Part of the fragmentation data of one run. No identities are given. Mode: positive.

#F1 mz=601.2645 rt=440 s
Short (0-10%)	104.9465	184.8553	186.9648	284.7963	366.8069	521.2667	599.4991
Medium (10-50%)	520.2609
Tall (50-100%)	519.2576

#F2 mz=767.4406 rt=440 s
Short (0-10%)	102.0811	104.9462	184.8602	186.9671	195.0685	268.9774	366.7991	446.7039	520.2653	655.4741	684.2613	765.5148	765.6353
Medium (10-50%)	519.2510	687.4421
Tall (50-100%)	685.4373	686.4400

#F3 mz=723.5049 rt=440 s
Short (0-10%)	687.4460
Medium (10-50%)	686.4404	723.5074
Tall (50-100%)	685.4371

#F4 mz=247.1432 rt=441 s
Short (0-10%)	104.9476	107.0128	166.9764
Medium (10-50%)	148.0500	184.8585
Tall (50-100%)	124.0453

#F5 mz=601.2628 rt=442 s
Short (0-10%)	104.9471	162.0157	184.8579	186.9628	242.8273	266.8688	268.9801	337.0911	521.2639	599.3085	599.5085
Medium (10-50%)	520.2601
Tall (50-100%)	519.2578

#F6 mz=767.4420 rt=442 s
Short (0-10%)	104.9480	175.0016	184.8561	186.9660	228.9604	268.9775	284.7896	346.7778	348.8799	655.4612	707.4622	723.3520	765.4155
Medium (10-50%)	102.0812	519.2578	687.4400
Tall (50-100%)	685.4349	686.4401

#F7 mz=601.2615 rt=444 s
Short (0-10%)	104.9452	184.8575	186.9625	266.8729	284.7913	521.2609	599.5001
Medium (10-50%)	520.2596
Tall (50-100%)	519.2565

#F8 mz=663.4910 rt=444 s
Short (0-10%)	132.9473	186.9650	266.8687	334.2208	346.7734	423.1842	430.9749	439.1967	495.2610	496.2577	519.2527	520.2518	524.5140	551.3320	552.3369	577.4708	578.5118	579.5116	583.5412	607.3984	645.3806	661.5662
Medium (10-50%)	184.8570	421.2570	576.4612
Tall (50-100%)	663.4937

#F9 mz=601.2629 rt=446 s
Short (0-10%)	104.9456	184.8582	186.9638	521.2626
Medium (10-50%)	520.2601
Tall (50-100%)	519.2572

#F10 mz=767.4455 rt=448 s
Short (0-10%)	102.0810	184.8585	446.7086	520.2786
Medium (10-50%)	519.2496	686.4432	687.4518
Tall (50-100%)	685.4391

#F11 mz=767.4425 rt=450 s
Short (0-10%)	102.0799	104.9473	184.8544	268.9740	348.8790	520.2564	579.5175	699.5014	765.4276
Medium (10-50%)	519.2580	687.4391
Tall (50-100%)	685.4366	686.4406

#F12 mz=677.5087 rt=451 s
Short (0-10%)	64.9192	127.9901	176.0355	184.8576	311.1229	319.1730	337.0889	435.2741	436.2765	439.1966	496.2696	519.2546	539.5178	552.3270	590.4726	607.3920	608.4011	616.6025	659.5115	660.5145	663.4518	664.4622	675.3480	675.4373
Medium (10-50%)	495.2600	538.5136	551.3222
Tall (50-100%)	677.5095

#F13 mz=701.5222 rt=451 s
Short (0-10%)	163.9719	184.8585	209.0503	287.1820	409.2373	428.2341	457.2585	554.4542	562.4974	579.5098	671.3865	671.4888	698.4907	698.9940	699.3483	699.5880
Medium (10-50%)	334.2540	427.2440	560.4956	561.5048	578.5131	658.4788	659.4815	669.4804	670.4814	699.4212	701.5146
Tall (50-100%)	699.4913

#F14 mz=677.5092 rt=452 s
Short (0-10%)	104.9439	127.9914	184.8567	186.9635	268.9753	291.2138	337.0950	348.8816	436.2768	437.2962	439.1992	495.2612	496.2660	538.5147	539.5217	551.3242	552.3295	572.4687	590.4762	591.4766	607.3884	608.4026	659.5004	660.5150	663.4536	664.4698
Medium (10-50%)	435.2755
Tall (50-100%)	677.5087

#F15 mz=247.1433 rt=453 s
Short (0-10%)	80.8949	107.0130
Medium (10-50%)	104.9463	148.0490	166.9752	184.8607
Tall (50-100%)	124.0449

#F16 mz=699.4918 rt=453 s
Short (0-10%)	163.9746	176.0305	184.8568	186.9651	268.9816	287.1776	351.1719	369.2424	395.2517	428.2509	457.2594	519.2511	554.4453	561.5052	578.5150	615.5795	637.4948	659.4861	671.3898	671.4800	697.5949
Medium (10-50%)	334.2553	427.2460	560.5001	658.4806	670.4821
Tall (50-100%)	669.4790	699.4913

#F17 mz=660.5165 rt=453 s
Short (0-10%)	104.9449	163.9724	209.9126	228.9589	266.8706	374.2523	375.2546	439.2086	495.2677	496.2620	517.4250	551.3260	576.4650	576.5044	580.5178	657.5656
Medium (10-50%)	184.8576	519.2599	579.5137
Tall (50-100%)	578.5108

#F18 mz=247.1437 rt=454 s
Short (0-10%)	104.9427	165.0784	184.8567	185.8559	189.0804	206.1124
Medium (10-50%)	107.0152	107.9227	148.0498
Tall (50-100%)	124.0453

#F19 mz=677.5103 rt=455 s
Short (0-10%)	104.9465	107.9217	123.0006	175.0032	184.8571	249.0903	311.0526	315.1735	337.0877	437.2850	439.1965	496.2699	519.2533	552.3287	572.4625	591.4806	608.4094	609.4005	663.4468	664.4627	675.5004
Medium (10-50%)	435.2750	495.2595	538.5156	551.3224	590.4794	607.3907
Tall (50-100%)	677.5086

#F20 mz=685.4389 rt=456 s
Short (0-10%)	519.2585	520.2590
Tall (50-100%)	685.4390

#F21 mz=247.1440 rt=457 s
Short (0-10%)	80.8946	82.8918	107.0141	125.0403	165.0774	166.9745	245.0501
Medium (10-50%)	148.0520	184.8559
Tall (50-100%)	124.0459

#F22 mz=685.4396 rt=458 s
Short (0-10%)	519.2582	520.2642	647.3670	648.3776
Tall (50-100%)	685.4392

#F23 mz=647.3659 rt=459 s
Short (0-10%)	123.0005	133.9767	135.0016	180.9266	181.0543	184.8608	231.0267	337.0883	405.2604	515.2465	578.5094	587.5408	644.6116	645.3406	645.5524
Tall (50-100%)	647.3674

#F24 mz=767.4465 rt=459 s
Short (0-10%)	102.0803	104.9481	519.2589	683.2745	688.4444
Medium (10-50%)	687.4462
Tall (50-100%)	685.4381	686.4414

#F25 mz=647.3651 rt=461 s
Short (0-10%)	123.0005	155.9812	184.8554	185.8587	186.9633	239.0999	266.8737	337.0855	405.2638	463.2643	578.5112	587.5477	588.5496	645.3351	645.3732	645.4951	645.5460
Tall (50-100%)	647.3661

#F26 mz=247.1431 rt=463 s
Short (0-10%)	82.8934	165.0797
Medium (10-50%)	107.0163	125.0464	148.0489	184.8559
Tall (50-100%)	124.0446

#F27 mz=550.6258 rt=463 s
Short (0-10%)	104.9468	160.9836	176.0397	177.0527	197.0464	209.0538	266.8737	267.1026	277.1289	298.3247	309.1601	326.2863	393.2552	439.1818	497.2561
Medium (10-50%)	184.8584
Tall (50-100%)	550.6271

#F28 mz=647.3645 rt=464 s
Short (0-10%)	104.9478	123.0012	176.0320	184.8584	195.0696	237.0972	337.0903	347.1583	405.2622	515.2386	587.5452	592.5311	608.4184	609.4264	644.4883	644.5612	645.4465	645.5322
Tall (50-100%)	647.3646

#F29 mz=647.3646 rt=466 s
Short (0-10%)	64.9215	104.9476	123.0000	132.9500	175.0021	184.8617	186.9639	197.0491	271.9510	283.0714	319.1344	338.0977	587.5468	592.5201	593.5115	609.4203	645.4702	645.5337
Medium (10-50%)	608.4212
Tall (50-100%)	647.3650

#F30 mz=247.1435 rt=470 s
Short (0-10%)	165.0796	185.8563
Medium (10-50%)	104.9447	148.0504	166.9735	184.8580
Tall (50-100%)	124.0444

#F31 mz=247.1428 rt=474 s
Short (0-10%)	107.0158	125.0486	165.0806
Medium (10-50%)	83.0081	104.9466	148.0501	166.9727	184.8567
Tall (50-100%)	124.0447

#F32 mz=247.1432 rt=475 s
Short (0-10%)	80.8948	83.0097	102.9682	107.0150	107.9219	125.0457	162.0185	162.9621	165.0806
Medium (10-50%)	104.9433	148.0508	166.9736
Tall (50-100%)	124.0445

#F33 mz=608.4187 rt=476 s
Short (0-10%)	104.9473	118.9277	124.9789	132.9511	162.0143	166.9733	184.8558	197.0512	209.0496	235.0999	268.9767	282.2633	335.0387	479.2608	605.4863
Medium (10-50%)	186.9633
Tall (50-100%)	608.4211

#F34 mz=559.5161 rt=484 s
Short (0-10%)	104.9463	123.0001	137.0189	184.8566	186.9681	195.0631	209.9201	217.0564	244.9339	266.8800	315.1745	479.0098	519.2604	520.2509	557.3024	557.4208
Tall (50-100%)	559.5165

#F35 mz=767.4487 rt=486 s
Short (0-10%)	102.0796	104.9450	519.2556	520.2625	607.5444
Medium (10-50%)	606.5423	686.4446	687.4462
Tall (50-100%)	685.4389

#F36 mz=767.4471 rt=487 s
Short (0-10%)	102.0804	104.9458	107.9217	123.0012	180.9305	184.8596	519.2512	606.5347
Medium (10-50%)	687.4464
Tall (50-100%)	685.4410	686.4426

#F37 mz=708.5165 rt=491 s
Short (0-10%)	104.9453	184.8581	196.9684	205.0183	343.1677	393.1986	439.1940	609.3960	663.3973	665.4488	705.3574	705.4227
Medium (10-50%)	176.0356	186.9682	496.2632	552.3309	608.3997	663.4540	664.4617
Tall (50-100%)	495.2614	551.3251	607.3924

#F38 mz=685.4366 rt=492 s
Short (0-10%)	519.2560
Tall (50-100%)	685.4366

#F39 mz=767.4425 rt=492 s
Short (0-10%)	102.0811
Medium (10-50%)	686.4396	687.4420
Tall (50-100%)	685.4375

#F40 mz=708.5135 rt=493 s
Short (0-10%)	104.9458	184.8585	197.0500	440.1940	497.2646	551.2645	553.3258	705.4333
Medium (10-50%)	439.1943	496.2617	552.3268	608.3927	609.3970	664.4589	665.4626
Tall (50-100%)	495.2602	551.3250	607.3897	663.4543

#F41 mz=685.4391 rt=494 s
Tall (50-100%)	685.4388

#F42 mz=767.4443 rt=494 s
Short (0-10%)	102.0813
Medium (10-50%)	686.4410	687.4433
Tall (50-100%)	685.4387

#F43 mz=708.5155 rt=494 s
Short (0-10%)	104.9468	440.1900	497.2701	553.3318
Medium (10-50%)	439.1949	496.2617	552.3301	608.3942	609.3940	664.4581	665.4621
Tall (50-100%)	495.2616	551.3267	607.3915	663.4570

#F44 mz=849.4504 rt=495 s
Short (0-10%)	104.9470
Medium (10-50%)	686.4430	687.4457
Tall (50-100%)	685.4393

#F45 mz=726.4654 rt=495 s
Medium (10-50%)	686.4422	687.4454
Tall (50-100%)	685.4387

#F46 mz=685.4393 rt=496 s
Tall (50-100%)	685.4392

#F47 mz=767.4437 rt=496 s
Short (0-10%)	102.0815
Medium (10-50%)	686.4421	687.4461
Tall (50-100%)	685.4393

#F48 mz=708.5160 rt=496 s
Short (0-10%)	439.2005	440.1975	553.3358	665.4652
Medium (10-50%)	496.2644	552.3307	608.3968	609.3965	664.4589
Tall (50-100%)	495.2617	551.3270	607.3929	663.4553

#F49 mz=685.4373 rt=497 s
Tall (50-100%)	685.4374

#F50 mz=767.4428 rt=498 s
Short (0-10%)	102.0810
Medium (10-50%)	686.4413	687.4427
Tall (50-100%)	685.4370

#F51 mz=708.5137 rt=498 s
Short (0-10%)	439.1979	440.2023	497.2643	553.3300	609.3975	665.4675
Medium (10-50%)	496.2638	552.3284	608.3929	664.4584
Tall (50-100%)	495.2585	551.3257	607.3901	663.4552

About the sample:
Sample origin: Bacteroides thetaiotaomicron
Mass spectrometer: impact HD
Study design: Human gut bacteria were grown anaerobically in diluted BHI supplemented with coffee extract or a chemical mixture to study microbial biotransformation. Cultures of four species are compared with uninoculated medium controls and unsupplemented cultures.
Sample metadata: strain: VPI-5482; time: 48 h; extract: 50% methanol-water; medium: diluted BHI; setting: anaerobic; treatment: coffee extract
Title: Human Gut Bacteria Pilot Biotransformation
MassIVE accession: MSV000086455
